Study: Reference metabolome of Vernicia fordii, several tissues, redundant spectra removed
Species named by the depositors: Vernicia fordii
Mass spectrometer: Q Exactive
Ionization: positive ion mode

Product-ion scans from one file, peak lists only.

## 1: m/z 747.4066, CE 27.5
81.0703:1%
184.0737:1%
195.0029:2%
697.3591:1%
747.4076:100%

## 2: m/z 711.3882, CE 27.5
67.0550:41%
79.0549:58%
81.0705:47%
91.0547:91%
93.0704:49%
105.0702:96%
117.0702:45%
119.0856:78%
129.0701:46%
131.0855:55%
133.1013:52%
143.0855:46%
145.1010:46%
155.0855:50%
157.1013:53%
167.0853:42%
169.1012:50%
181.1008:47%
183.1169:43%
193.1012:43%
195.1164:54%
223.1116:51%
263.1425:42%
309.1484:92%
327.1590:100%
349.2159:89%
367.2263:81%
711.3885:70%

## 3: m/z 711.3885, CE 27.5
67.0550:46%
79.0549:63%
81.0705:59%
91.0547:86%
93.0703:54%
95.0860:51%
105.0702:66%
117.0699:45%
119.0856:42%
129.0702:44%
131.0856:46%
143.0855:54%
145.1011:43%
155.0856:52%
157.1010:49%
169.1010:53%
181.1009:56%
183.1169:40%
193.1015:40%
195.1169:65%
209.1325:48%
223.1117:42%
263.1430:38%
309.1490:85%
327.1587:89%
349.2155:58%
367.2267:68%
711.3879:100%

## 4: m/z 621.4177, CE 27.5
67.0550:1%
79.0548:1%
81.0340:1%
81.0705:1%
83.0861:1%
93.0706:1%
95.0858:1%
105.0702:1%
107.0858:1%
119.0859:1%
131.0857:1%
169.0491:1%
621.4179:100%

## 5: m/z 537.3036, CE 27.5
301.2023:1%
537.3033:100%

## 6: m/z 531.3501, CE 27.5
70.8971:1%
513.3416:1%
531.3500:100%

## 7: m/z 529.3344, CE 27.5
123.0441:2%
139.0387:1%
499.3228:2%
529.3342:100%

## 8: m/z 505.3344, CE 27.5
67.0550:1%
79.0547:1%
81.0704:1%
91.0547:1%
93.0703:1%
95.0860:1%
105.0703:1%
107.0857:1%
109.1015:1%
119.0857:1%
121.1016:1%
147.1169:1%
229.1439:1%
259.2058:1%
333.2416:1%
505.3346:100%

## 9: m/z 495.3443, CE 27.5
69.4633:2%
153.0521:1%
477.3340:4%
495.3441:100%

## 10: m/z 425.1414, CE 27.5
70.0530:2%
91.0546:1%
121.0287:1%
123.0443:1%
139.0392:1%
147.0439:1%
153.0178:1%
163.0391:1%
293.0995:2%
407.0756:1%
425.1413:100%

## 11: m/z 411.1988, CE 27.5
123.0443:1%
249.1106:1%
411.1985:100%

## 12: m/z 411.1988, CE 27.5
69.6083:3%
107.0494:1%
411.1987:100%

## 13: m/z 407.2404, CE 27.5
55.0550:1%
67.0552:1%
69.0705:1%
70.0659:1%
79.0547:1%
81.0705:1%
88.0765:1%
91.0547:1%
93.0706:1%
95.0863:1%
105.0701:1%
107.0859:1%
109.1016:1%
119.0865:1%
147.1179:1%
159.1167:1%
285.1015:1%
301.2932:2%
345.3194:1%
367.1781:1%
407.2404:100%

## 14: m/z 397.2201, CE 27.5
67.0550:1%
69.0341:1%
79.0546:1%
81.0340:1%
81.0704:2%
85.0288:1%
91.0545:1%
93.0703:1%
95.0495:1%
95.0857:1%
105.0700:2%
107.0856:1%
109.1015:1%
119.0858:1%
121.1015:1%
125.0963:1%
127.0391:1%
133.1013:1%
137.0596:1%
137.0961:1%
145.1011:1%
147.1168:1%
157.1012:1%
173.1318:1%
199.1485:1%
217.1590:1%
235.1691:1%
397.2195:100%

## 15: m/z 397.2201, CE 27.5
67.0550:1%
69.0341:1%
79.0546:1%
81.0340:1%
81.0704:2%
85.0288:1%
91.0545:1%
93.0703:1%
95.0495:1%
95.0857:1%
105.0700:2%
107.0856:1%
109.1015:1%
119.0858:1%
121.1015:1%
125.0963:1%
127.0391:1%
133.1013:1%
137.0596:1%
137.0961:1%
145.1011:1%
147.1168:1%
157.1012:1%
173.1318:1%
199.1485:1%
217.1590:1%
235.1691:1%
397.2195:100%

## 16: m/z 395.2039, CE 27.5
69.6551:1%
395.2037:100%

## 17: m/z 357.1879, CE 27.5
67.0548:1%
81.0703:1%
93.0703:1%
95.0859:1%
107.0859:1%
121.1012:1%
123.0441:1%
137.0595:1%
147.0439:1%
153.0178:1%
177.0544:1%
195.1363:1%
205.0857:1%
297.1125:1%
329.1371:1%
357.1878:100%

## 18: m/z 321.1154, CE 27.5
133.0348:1%
141.0659:1%
145.0346:1%
147.0507:1%
159.0504:1%
159.0629:1%
159.0765:1%
161.0299:1%
171.0510:1%
177.0620:1%
189.0598:1%
219.0720:1%
231.0707:1%
245.0510:1%
273.0818:1%
321.1158:100%

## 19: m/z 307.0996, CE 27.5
119.0189:1%
143.0810:1%
205.0567:1%
307.0997:100%

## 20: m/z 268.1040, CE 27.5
136.0618:100%
268.1040:8%

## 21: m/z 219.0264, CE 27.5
70.0561:100%
119.0192:26%
173.0301:31%
219.0266:64%
